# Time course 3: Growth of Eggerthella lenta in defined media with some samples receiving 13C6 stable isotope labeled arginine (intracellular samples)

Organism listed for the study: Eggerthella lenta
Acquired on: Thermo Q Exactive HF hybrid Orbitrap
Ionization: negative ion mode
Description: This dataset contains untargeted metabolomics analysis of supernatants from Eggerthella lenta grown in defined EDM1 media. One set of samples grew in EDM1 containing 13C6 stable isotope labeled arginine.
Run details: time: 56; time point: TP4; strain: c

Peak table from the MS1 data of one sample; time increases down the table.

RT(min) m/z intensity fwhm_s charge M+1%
8.40 206.9060 1.3e4 14 - -
8.42 258.9160 7.3e4 17 - -
8.42 215.8768 6.3e4 20 - -
8.42 257.8194 4.8e4 9 - -
8.42 255.8223 4.7e4 9 - -
8.42 339.0812 4.4e4 3 - -
8.42 187.8611 3.8e4 14 - -
8.42 315.8334 3.7e4 8 - -
8.42 229.9011 3.5e4 17 - -
8.42 192.9001 2.9e4 20 - -
8.42 285.9087 2.4e4 20 - -
8.42 162.8391 2.4e4 16 - -
8.42 153.8686 2.4e4 17 - -
8.42 160.8420 2.2e4 17 - -
8.42 259.8165 2.0e4 11 - -
8.42 239.9032 2.0e4 20 - -
8.42 167.8368 1.9e4 8 - -
8.42 408.8237 1.7e4 15 - -
8.42 115.9165 1.6e4 5 - -
8.42 170.8709 1.5e4 16 - -
8.42 221.8426 1.3e4 18 - -
8.42 196.8772 1.2e4 19 - -
8.42 197.8522 1.2e4 11 - -
8.42 417.8550 1.1e4 6 - -
8.42 146.9591 1.1e4 6 - -
8.42 236.8876 1.1e4 14 - -
8.43 169.8341 2.2e4 8 - -
8.43 386.8418 2.1e4 17 - -
8.43 328.9040 1.9e4 14 - -
8.43 275.8799 1.5e4 21 - -
8.43 232.8537 1.3e4 14 - -
8.44 132.8679 1.0e5 19 - -
8.44 134.8652 6.8e4 19 - -
8.44 326.9036 6.3e4 15 - -
8.44 102.9569 4.0e4 16 - -
8.44 275.9062 1.7e4 15 - -
8.44 232.9447 1.5e4 21 - -
8.44 332.8696 1.4e4 16 - -
8.44 240.9111 1.3e4 17 - -
8.44 155.8657 1.2e4 18 - -
8.46 248.9606 4.1e4 16 - -
8.46 207.9186 3.9e4 18 - -
8.46 180.8997 3.7e4 16 - -
8.46 136.8631 3.1e4 15 - -
8.46 316.9481 2.5e4 14 - -
8.47 264.8821 2.2e4 15 - -
8.47 243.8995 2.2e4 11 - -
8.47 112.9639 1.9e4 24 - -
8.47 254.9267 1.5e4 13 - -
8.48 170.8334 2.6e4 14 - -
8.48 472.8342 1.2e4 14 - -
8.49 164.0388 7.0e4 4 - -
8.49 135.8948 3.3e4 20 - -
8.49 196.8948 3.2e4 20 - -
8.49 232.0263 1.9e4 4 - -
8.49 172.8305 1.5e4 16 - -
8.49 226.9094 1.4e4 11 - -
8.51 116.0717 9.7e4 12 - -
8.51 163.8974 8.8e4 20 - -
8.51 265.8511 2.5e4 16 - -
8.51 224.9086 2.1e4 20 - -
8.51 229.8744 1.9e4 4 - -
8.51 135.0107 1.7e4 27 - -
8.51 267.8482 1.7e4 18 - -
8.51 144.8928 1.6e4 9 - -
8.51 225.8975 1.5e4 13 - -
8.51 211.8855 1.3e4 17 - -
8.51 128.0098 1.2e4 17 - -
8.51 215.8687 1.1e4 11 - -
8.52 101.9338 1.3e5 34 - -
8.52 349.0242 2.8e4 4 - -
8.52 274.8911 1.7e4 5 - -
8.52 333.0087 1.5e4 3 - -
8.52 237.8712 1.4e4 6 - -
8.53 130.0509 1.2e5 11 - -
8.53 102.0197 1.2e5 11 - -
8.53 313.1132 9.9e4 3 - -
8.53 281.0368 7.9e4 4 - -
8.53 244.9867 7.8e4 4 - -
8.53 127.0513 7.5e4 4 - -
8.53 203.0206 5.3e4 4 - -
8.53 284.9797 5.3e4 3 - -
8.53 227.9847 5.2e4 3 - -
8.53 265.0208 5.2e4 4 - -
8.53 331.9955 4.6e4 3 - -
8.53 290.9923 4.3e4 3 - -
8.53 381.1008 3.7e4 3 - -
8.53 358.9799 3.2e4 4 - -
8.53 391.0562 3.1e4 3 - -
8.53 243.0388 3.0e4 4 - -
8.53 200.9972 2.7e4 4 - -
8.53 298.0270 2.4e4 4 - -
8.53 285.9901 2.3e4 3 - -
8.53 146.0589 2.3e4 3 - -
8.53 312.9745 2.1e4 4 - -
8.53 100.9357 2.1e4 5 - -
8.53 182.9867 1.9e4 4 - -
8.53 246.9871 1.6e4 3 - -
8.53 116.9305 1.6e4 9 - -
8.53 205.0176 1.6e4 3 - -
8.53 352.9676 1.4e4 4 - -
8.53 125.0356 1.4e4 5 - -
8.53 426.9670 1.3e4 3 - -
8.53 449.0881 1.3e4 3 - -
8.53 208.0576 1.3e4 4 - -
8.53 128.0628 1.3e4 15 - -
8.53 229.0233 1.2e4 3 - -
8.53 234.9577 1.2e4 3 - -
8.53 271.0081 1.2e4 3 - -
8.53 128.0376 1.2e4 9 - -
8.54 181.9473 2.9e4 25 - -
8.54 216.8769 1.3e4 20 - -
8.56 146.9325 2.2e4 31 - -
8.57 272.0866 8.7e4 3 - -
8.57 350.0294 2.5e4 3 - -
8.58 188.9416 1.1e5 10 1 18
8.58 185.9474 6.7e4 9 - -
8.58 203.9368 4.4e4 5 - -
8.58 193.9313 4.0e4 7 - -
8.58 142.9440 3.6e4 9 - -
8.58 184.9635 2.0e4 4 - -
8.58 258.9792 1.9e4 4 - -
8.58 149.0454 1.4e4 8 - -
8.58 311.9408 1.1e4 6 - -
8.59 299.0474 1.6e5 4 1 8
8.59 203.9602 1.5e5 7 - -
8.59 262.9976 1.2e5 4 - -
8.59 161.9939 1.1e5 7 - -
8.59 223.9942 9.9e4 7 - -
8.59 367.0337 9.8e4 4 - -
8.59 245.9632 9.5e4 4 - -
8.59 240.0103 9.3e4 7 - -
8.59 290.9690 9.0e4 4 - -
8.59 159.9706 8.6e4 4 - -
8.59 186.9340 7.6e4 7 - -
8.59 298.9740 7.5e4 4 1 9
8.59 376.9904 7.0e4 5 - -
8.59 350.0061 7.0e4 3 - -
8.59 211.9896 6.8e4 3 - -
8.59 141.9602 6.8e4 4 - -
8.59 390.8707 6.6e4 7 - -
8.59 341.9997 6.2e4 3 - -
8.59 72.0091 6.1e4 4 - -
8.59 243.9531 6.0e4 7 - -
8.59 436.0275 6.0e4 4 - -
8.59 175.0183 5.9e4 3 - -
8.59 157.9312 4.5e4 9 - -
8.59 202.0123 4.1e4 4 - -
8.59 189.9403 3.9e4 8 - -
8.59 330.9849 3.2e4 4 - -
8.59 247.0340 3.2e4 4 - -
8.59 389.0143 3.1e4 4 - -
8.59 297.9665 3.0e4 4 - -
8.59 163.9911 3.0e4 5 - -
8.59 411.9829 2.8e4 4 - -
8.59 312.9988 2.7e4 4 - -
8.59 116.9054 2.6e4 30 - -
8.59 143.9520 2.5e4 9 - -
8.59 370.0403 2.5e4 4 - -
8.59 438.0282 2.3e4 3 - -
8.59 325.9930 2.2e4 4 - -
8.59 259.9944 2.0e4 3 - -
8.59 165.0192 1.9e4 4 - -
8.59 426.0723 1.8e4 4 - -
8.59 307.0075 1.8e4 3 - -
8.59 264.9978 1.7e4 4 - -
8.59 175.0724 1.5e4 7 - -
8.59 128.0717 1.4e4 23 - -
8.59 179.0561 1.4e4 7 - -
8.59 114.9493 1.4e4 4 - -
8.59 301.9371 1.4e4 7 - -
8.59 85.9995 1.3e4 6 - -
8.59 142.9680 1.3e4 4 - -
8.59 324.9871 1.3e4 6 - -
8.59 247.9902 1.2e4 9 - -
8.59 327.9932 1.2e4 4 - -
8.59 380.9382 1.1e4 4 - -
8.59 435.0222 1.1e4 5 - -
8.61 368.0399 5.1e4 4 - -
8.61 242.9690 4.0e4 4 - -
8.61 291.9818 3.4e4 7 - -
8.61 362.8758 3.0e4 8 - -
8.61 312.9510 3.0e4 6 - -
8.61 359.9679 2.2e4 4 - -
8.61 504.0152 1.7e4 4 - -
8.61 360.9743 1.7e4 4 - -
8.61 393.9807 1.6e4 4 - -
8.61 444.9779 1.3e4 4 - -
8.61 98.9545 1.2e4 10 - -
8.62 229.9080 2.6e4 6 - -
8.62 231.9493 1.9e4 7 - -
8.62 195.9284 1.7e4 7 - -
8.62 257.0004 1.4e4 5 - -
8.62 220.9505 1.2e4 7 - -
8.62 231.9059 1.2e4 8 - -
8.62 366.9615 1.1e4 5 - -
8.63 249.9223 1.7e4 14 - -
8.64 307.9976 3.0e4 7 - -
8.64 205.9604 1.2e4 7 - -
8.65 201.9062 6.5e4 6 1 10
